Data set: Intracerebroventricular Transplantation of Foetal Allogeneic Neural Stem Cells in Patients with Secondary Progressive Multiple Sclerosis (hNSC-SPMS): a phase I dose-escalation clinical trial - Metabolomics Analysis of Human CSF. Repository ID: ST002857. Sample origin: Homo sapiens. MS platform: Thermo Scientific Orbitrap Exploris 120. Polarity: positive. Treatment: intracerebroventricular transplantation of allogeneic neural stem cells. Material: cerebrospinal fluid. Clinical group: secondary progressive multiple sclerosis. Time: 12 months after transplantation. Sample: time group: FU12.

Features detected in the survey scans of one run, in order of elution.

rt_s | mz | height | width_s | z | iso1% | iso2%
243 | 160.972 | 8.1e4 | 4 | - | - | -
243 | 596.156 | 5.9e4 | 5 | - | - | -
243 | 167.963 | 1.0e5 | 5 | - | - | -
243 | 91.028 | 7.8e4 | 2 | - | - | -
243 | 70.013 | 7.8e4 | 1 | - | - | -
243 | 94.547 | 7.6e4 | 3 | - | - | -
243 | 130.086 | 5.6e4 | 3 | - | - | -
243 | 113.029 | 1.1e5 | 2 | - | - | -
243 | 101.012 | 8.6e4 | 9 | - | - | -
243 | 168.484 | 7.9e4 | 9 | - | - | -
243 | 69.994 | 6.2e4 | 2 | - | - | -
244 | 119.029 | 2.7e5 | 2 | - | - | -
244 | 105.954 | 8.7e4 | 8 | - | - | -
244 | 631.193 | 8.6e4 | 9 | - | - | -
244 | 113.528 | 8.3e4 | 9 | - | - | -
244 | 373.105 | 8.1e4 | 23 | - | - | -
244 | 119.517 | 8.0e4 | 1 | - | - | -
244 | 183.101 | 7.0e4 | 2 | - | - | -
244 | 160.097 | 6.9e4 | 6 | - | - | -
244 | 704.212 | 6.6e4 | 2 | - | - | -
244 | 239.201 | 6.0e4 | 3 | - | - | -
244 | 168.999 | 5.8e4 | 2 | - | - | -
244 | 99.516 | 1.4e5 | 5 | - | - | -
244 | 143.997 | 8.7e4 | 6 | - | - | -
244 | 100.932 | 7.5e4 | 4 | - | - | -
244 | 221.035 | 1.0e5 | 15 | - | - | -
244 | 114.961 | 6.8e4 | 2 | - | - | -
244 | 69.495 | 6.5e4 | 2 | - | - | -
244 | 173.985 | 5.0e4 | 2 | - | - | -
244 | 186.956 | 8.1e5 | 4 | - | - | -
244 | 115.964 | 5.9e5 | 5 | - | - | -
244 | 107.020 | 3.8e5 | 4 | - | - | -
244 | 242.982 | 2.4e5 | 15 | - | - | -
244 | 83.536 | 1.2e5 | 3 | - | - | -
244 | 404.817 | 8.7e4 | 10 | - | - | -
244 | 481.158 | 5.8e4 | 3 | - | - | -
244 | 130.979 | 5.6e4 | 5 | - | - | -
245 | 94.546 | 1.1e5 | 8 | - | - | -
245 | 120.526 | 7.5e4 | 5 | - | - | -
245 | 201.008 | 6.2e4 | 4 | - | - | -
245 | 119.536 | 5.5e4 | 2 | - | - | -
245 | 635.149 | 5.3e4 | 1 | - | - | -
245 | 333.548 | 9.5e4 | 5 | - | - | -
245 | 132.978 | 8.2e4 | 11 | - | - | -
245 | 94.003 | 8.0e4 | 13 | - | - | -
245 | 118.050 | 7.6e4 | 6 | - | - | -
245 | 89.003 | 7.4e4 | 6 | - | - | -
245 | 90.055 | 6.7e4 | 4 | - | - | -
245 | 125.964 | 6.5e4 | 9 | - | - | -
245 | 115.017 | 6.4e4 | 7 | - | - | -
245 | 200.991 | 5.7e4 | 3 | - | - | -
245 | 101.108 | 5.4e4 | 3 | - | - | -
245 | 74.060 | 5.2e4 | 3 | - | - | -
245 | 184.985 | 5.7e5 | 1 | - | - | -
245 | 197.992 | 8.1e4 | 8 | - | - | -
245 | 169.998 | 8.0e4 | 16 | - | - | -
245 | 200.074 | 5.2e4 | 2 | - | - | -
245 | 90.507 | 7.8e5 | 2 | - | - | -
245 | 76.039 | 6.9e4 | 4 | - | - | -
245 | 277.860 | 6.4e4 | 2 | - | - | -
245 | 114.091 | 6.1e4 | 2 | - | - | -
245 | 301.054 | 5.9e4 | 5 | - | - | -
245 | 285.206 | 5.8e4 | 3 | - | - | -
246 | 113.029 | 1.3e5 | 2 | - | - | -
246 | 155.987 | 9.2e4 | 5 | - | - | -
246 | 535.171 | 7.3e4 | 9 | - | - | -
246 | 91.009 | 5.3e4 | 2 | - | - | -
246 | 304.892 | 2.9e5 | 17 | - | - | -
246 | 156.976 | 1.1e5 | 12 | - | - | -
246 | 201.984 | 8.0e4 | 7 | - | - | -
246 | 334.046 | 7.5e4 | 16 | - | - | -
246 | 100.040 | 6.3e4 | 8 | - | - | -
246 | 741.196 | 6.3e4 | 15 | - | - | -
246 | 87.092 | 5.8e4 | 4 | - | - | -
246 | 523.098 | 5.6e4 | 6 | - | - | -
247 | 119.029 | 2.8e5 | 1 | - | - | -
247 | 147.971 | 2.5e5 | 12 | - | - | -
247 | 98.016 | 1.7e5 | 2 | - | - | -
247 | 119.517 | 1.2e5 | 3 | - | - | -
247 | 263.237 | 6.3e4 | 5 | - | - | -
247 | 159.113 | 6.1e4 | 2 | - | - | -
247 | 156.966 | 2.7e5 | 18 | - | - | -
247 | 173.989 | 1.3e5 | 12 | - | - | -
247 | 78.500 | 8.9e4 | 5 | - | - | -
247 | 160.972 | 7.2e4 | 5 | - | - | -
247 | 103.009 | 7.1e4 | 10 | - | - | -
247 | 251.935 | 6.0e4 | 2 | - | - | -
247 | 224.992 | 5.7e4 | 2 | - | - | -
247 | 187.959 | 5.2e4 | 4 | - | - | -
247 | 184.986 | 6.0e5 | 3 | - | - | -
247 | 115.964 | 5.4e5 | 4 | - | - | -
247 | 81.521 | 5.3e5 | 20 | - | - | -
247 | 100.014 | 1.8e5 | 3 | - | - | -
247 | 299.913 | 1.4e5 | 18 | - | - | -
247 | 611.169 | 1.3e5 | 16 | - | - | -
247 | 746.155 | 5.6e4 | 8 | - | - | -
247 | 243.196 | 5.4e4 | 3 | - | - | -
247 | 111.985 | 5.3e4 | 5 | - | - | -
247 | 112.520 | 2.2e5 | 6 | - | - | -
247 | 181.996 | 7.8e4 | 2 | - | - | -
247 | 98.984 | 5.6e4 | 4 | - | - | -
248 | 83.038 | 7.1e4 | 5 | - | - | -
248 | 86.006 | 5.5e4 | 5 | - | - | -
248 | 190.993 | 5.5e4 | 3 | - | - | -
248 | 156.991 | 3.8e5 | 2 | - | - | -
248 | 227.983 | 1.4e5 | 16 | - | - | -
248 | 130.050 | 5.9e4 | 6 | - | - | -
248 | 173.985 | 5.4e4 | 4 | - | - | -
248 | 90.510 | 5.2e4 | 2 | - | - | -
248 | 276.897 | 2.4e5 | 22 | - | - | -
248 | 111.023 | 2.0e5 | 3 | - | - | -
248 | 114.517 | 7.7e4 | 4 | - | - | -
248 | 303.884 | 5.8e4 | 11 | - | - | -
248 | 113.030 | 1.1e5 | 3 | - | - | -
248 | 143.997 | 6.2e4 | 20 | - | - | -
248 | 200.991 | 6.2e4 | 6 | - | - | -
248 | 258.886 | 5.9e4 | 1 | - | - | -
248 | 235.169 | 5.6e4 | 2 | - | - | -
249 | 98.016 | 1.7e5 | 4 | - | - | -
249 | 119.517 | 8.7e4 | 5 | - | - | -
249 | 187.959 | 6.5e4 | 6 | - | - | -
249 | 213.983 | 5.5e4 | 3 | - | - | -
249 | 204.967 | 1.3e5 | 16 | - | - | -
249 | 156.991 | 3.5e5 | 2 | - | - | -
249 | 236.939 | 6.4e4 | 7 | - | - | -
249 | 118.050 | 6.3e4 | 4 | - | - | -
249 | 217.998 | 6.0e4 | 10 | - | - | -
250 | 130.967 | 5.7e5 | 24 | - | - | -
250 | 159.962 | 9.7e4 | 16 | - | - | -
250 | 162.998 | 8.4e4 | 25 | - | - | -
250 | 704.212 | 6.5e4 | 9 | - | - | -
250 | 181.996 | 6.2e4 | 1 | - | - | -
250 | 107.020 | 2.6e5 | 4 | - | - | -
250 | 114.017 | 1.5e5 | 4 | - | - | -
250 | 297.037 | 9.6e4 | 5 | - | - | -
250 | 342.309 | 6.4e4 | 9 | - | - | -
250 | 120.526 | 5.3e4 | 6 | - | - | -
250 | 333.291 | 5.2e4 | 25 | - | - | -
250 | 155.987 | 5.5e4 | 1 | - | - | -
250 | 184.986 | 5.3e5 | 3 | - | - | -
250 | 476.322 | 6.3e4 | 4 | - | - | -
250 | 160.971 | 6.0e4 | 2 | - | - | -
251 | 115.964 | 4.6e5 | 9 | - | - | -
251 | 119.029 | 2.3e5 | 5 | - | - | -
251 | 128.951 | 1.2e5 | 20 | - | - | -
251 | 203.086 | 1.8e5 | 15 | - | - | -
251 | 181.995 | 6.7e4 | 2 | - | - | -
251 | 141.091 | 6.0e4 | 8 | - | - | -
251 | 94.547 | 5.2e4 | 2 | - | - | -
251 | 98.014 | 2.9e5 | 1 | - | - | -
251 | 159.965 | 1.5e5 | 21 | - | - | -
251 | 155.987 | 7.2e4 | 2 | - | - | -
251 | 172.996 | 5.5e4 | 3 | - | - | -
251 | 114.961 | 5.1e4 | 3 | - | - | -
252 | 69.495 | 6.6e4 | 4 | - | - | -
252 | 157.013 | 7.3e4 | 13 | - | - | -
252 | 195.123 | 5.5e4 | 5 | - | - | -
252 | 98.016 | 1.5e5 | 4 | - | - | -
252 | 596.156 | 6.0e4 | 4 | - | - | -
253 | 107.020 | 2.0e5 | 4 | - | - | -
253 | 104.507 | 7.0e4 | 5 | - | - | -
253 | 169.122 | 5.4e4 | 7 | - | - | -
253 | 196.994 | 5.0e4 | 5 | - | - | -
253 | 125.530 | 6.0e4 | 6 | - | - | -
253 | 259.529 | 5.0e4 | 8 | - | - | -
253 | 74.060 | 6.8e4 | 6 | - | - | -
253 | 78.500 | 6.6e4 | 4 | - | - | -
253 | 357.067 | 6.0e4 | 8 | - | - | -
253 | 120.089 | 5.5e4 | 2 | - | - | -
253 | 165.991 | 5.1e4 | 2 | - | - | -
253 | 234.957 | 1.6e5 | 15 | - | - | -
253 | 172.996 | 5.7e4 | 1 | - | - | -
253 | 385.347 | 5.6e4 | 11 | - | - | -
253 | 95.502 | 5.2e4 | 5 | - | - | -
254 | 68.993 | 8.9e5 | 4 | - | - | -
254 | 101.108 | 5.5e4 | 30 | - | - | -
254 | 90.507 | 5.5e5 | 5 | - | - | -
254 | 211.941 | 5.2e4 | 4 | - | - | -
254 | 161.970 | 6.0e4 | 6 | - | - | -
254 | 101.011 | 6.7e4 | 10 | - | - | -
254 | 139.041 | 5.9e4 | 3 | - | - | -
254 | 110.512 | 5.1e4 | 2 | - | - | -
255 | 145.050 | 4.5e5 | 18 | 1 | 10 | -
255 | 113.029 | 7.9e4 | 3 | - | - | -
255 | 67.996 | 9.0e4 | 9 | - | - | -
255 | 584.205 | 6.5e4 | 15 | - | - | -
255 | 69.495 | 6.1e4 | 3 | - | - | -
255 | 181.996 | 5.3e4 | 2 | - | - | -
255 | 199.988 | 6.9e5 | 10 | - | - | -
256 | 119.029 | 1.9e5 | 8 | - | - | -
256 | 113.029 | 7.3e4 | 2 | - | - | -
256 | 535.170 | 5.0e4 | 4 | - | - | -
256 | 114.017 | 1.1e5 | 4 | - | - | -
256 | 539.147 | 6.4e4 | 22 | - | - | -
256 | 294.863 | 6.2e4 | 14 | - | - | -
256 | 509.189 | 5.7e4 | 5 | - | - | -
256 | 112.520 | 1.4e5 | 3 | - | - | -
257 | 107.020 | 2.4e5 | 6 | - | - | -
257 | 120.526 | 5.6e4 | 4 | - | - | -
257 | 101.012 | 6.6e4 | 1 | - | - | -
